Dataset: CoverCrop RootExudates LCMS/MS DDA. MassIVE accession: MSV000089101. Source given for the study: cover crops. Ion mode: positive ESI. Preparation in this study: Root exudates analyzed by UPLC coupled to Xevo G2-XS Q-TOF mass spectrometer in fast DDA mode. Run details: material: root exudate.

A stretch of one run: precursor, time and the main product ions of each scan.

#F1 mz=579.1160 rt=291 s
331.0812|100 332.0863|11.

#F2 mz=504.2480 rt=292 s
120.0810|100 146.0603|36 265.1198|17 194.1556|16 247.1086|10 133.1015|10 240.1555|6 151.1111|6 103.0559|5 222.1549|5.

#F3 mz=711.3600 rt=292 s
694.4749|100 411.2222|48 556.2809|33 581.3981|19 454.3261|15 146.0620|13 301.1586|12 567.4211|11 341.2553|11 471.3515|11.

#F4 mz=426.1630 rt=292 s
267.1594|100 147.1175|29 285.1703|29 165.1285|29 268.1648|10 236.1652|10 310.2024|8 286.1747|5 123.1181|4 390.1681|4.

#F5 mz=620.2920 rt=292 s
311.1407|100 310.1793|99 138.0924|72 576.4147|40 336.1579|30 129.1024|17 146.0597|17 290.1510|15 577.4224|14 455.2382|11.

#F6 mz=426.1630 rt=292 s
267.1594|100 165.1278|27 285.1701|25 147.1154|17 268.1642|10 147.1243|9 236.1658|8 123.1168|6 310.2018|6 319.1328|3.

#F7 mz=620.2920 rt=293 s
576.4160|100 310.1740|83 311.1323|59 138.0969|52 310.1859|47 166.0857|47 311.1476|46 129.1039|45 336.1576|31 577.4131|30.

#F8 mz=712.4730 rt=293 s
694.4739|100 695.4797|39 341.2439|25 581.3921|18 471.3546|13 567.4125|12 228.1623|11 468.3166|11 468.2958|10 355.2269|7.

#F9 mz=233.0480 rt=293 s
151.1233|100 69.0447|85 152.1271|6 83.0860|3 159.1181|2 145.1003|1 129.0744|1 128.0652|1 91.0592|1 187.1164|1.

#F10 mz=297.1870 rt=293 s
170.1181|100 169.1343|55 180.1025|48 180.1388|48 98.0280|29 98.0211|23 198.1501|23 215.1470|22 237.1990|22 100.1127|22.

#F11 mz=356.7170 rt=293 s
114.0927|100 148.1201|20 210.1492|20 182.1545|15 213.1981|14 196.1669|11 100.1125|10 148.1296|9 115.0976|8 182.1624|7.

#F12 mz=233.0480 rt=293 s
151.1232|100 69.0449|67 83.0866|5 152.1287|5 70.0489|2.

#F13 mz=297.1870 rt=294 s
169.1333|100 156.1017|34 215.1383|33 170.1176|25 251.2114|23 180.1034|22 180.1379|21 98.0264|18 142.1212|16 83.0876|15.

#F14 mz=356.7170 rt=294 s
114.0912|100 148.1233|47 210.1534|24 196.1735|23 182.1552|21 213.1982|19 100.1158|15 210.1427|12 126.0917|8 228.1618|7.

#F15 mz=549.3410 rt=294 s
378.2633|100 396.2743|10 436.3419|9 171.0666|8 268.2174|7 382.1485|6 194.9984|6 195.0071|5 435.3326|5 324.1569|5.

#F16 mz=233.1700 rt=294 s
151.1230|100 69.0451|75 152.1276|6 83.0863|3.

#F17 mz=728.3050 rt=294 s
247.1064|100 410.1719|84 511.2209|75 529.2298|64 265.1204|59 366.1642|49 146.0615|47 247.1171|35 237.1282|35 384.1777|28.

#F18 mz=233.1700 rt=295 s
151.1233|100 69.0452|76 152.1270|7 83.0861|2 70.0453|1.

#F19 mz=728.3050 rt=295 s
410.1721|100 511.2243|92 247.1049|84 529.2289|81 265.1217|70 345.1432|65 237.1237|54 247.1168|46 146.0602|43 200.0955|37.

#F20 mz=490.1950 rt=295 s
431.1434|100 104.1076|32 307.1520|20 432.1456|11 146.9819|4 432.1672|2 308.1548|2 105.1097|2.

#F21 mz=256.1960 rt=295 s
156.1422|100 138.1266|63 93.0708|42 74.0609|36 79.0535|32 139.1128|23 91.0544|21 156.1333|20 95.0870|20 112.1159|18.

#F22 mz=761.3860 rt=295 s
761.3938|100 744.3383|1.

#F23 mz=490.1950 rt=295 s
431.1443|100 104.1074|29 307.1522|18 432.1491|12 146.9813|4 308.1566|3 86.0971|2 387.1227|2.

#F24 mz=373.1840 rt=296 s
114.0967|100 89.0589|94 133.0874|75 239.1514|61 131.0576|48 257.0799|41 167.1075|40 300.0879|40 94.0662|37 173.0978|36.

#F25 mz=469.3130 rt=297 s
114.0921|100 324.7551|33 268.2133|30 228.1616|26 210.1480|16 227.1748|16 184.0751|15 323.2362|13 196.1722|13 209.1660|11.

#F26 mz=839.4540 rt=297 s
839.4556|100 821.4477|14 822.4474|8 556.2861|2 557.3036|1 411.2329|1 275.1359|1.

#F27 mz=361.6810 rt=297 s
146.0604|100 222.1862|30 118.0648|27 135.0673|23 126.0939|22 130.0853|22 118.0719|20 72.0850|20 262.1452|19 147.0605|18.

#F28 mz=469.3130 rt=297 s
114.0927|100 268.2144|35 324.7542|33 228.1625|29 210.1492|23 227.1770|22 439.3654|16 341.2468|15 196.1695|12 325.2615|11.

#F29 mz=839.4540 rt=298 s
839.4541|100 821.4425|13 822.4456|5 411.2279|2 238.1798|1 556.2668|1 823.4590|1 556.2896|1 180.1593|1 807.8955|1.

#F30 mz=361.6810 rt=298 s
146.0620|100 222.1830|52 118.0659|43 91.0543|33 147.1108|28 135.0685|26 126.0887|20 245.1373|18 165.0626|17 110.0701|17.
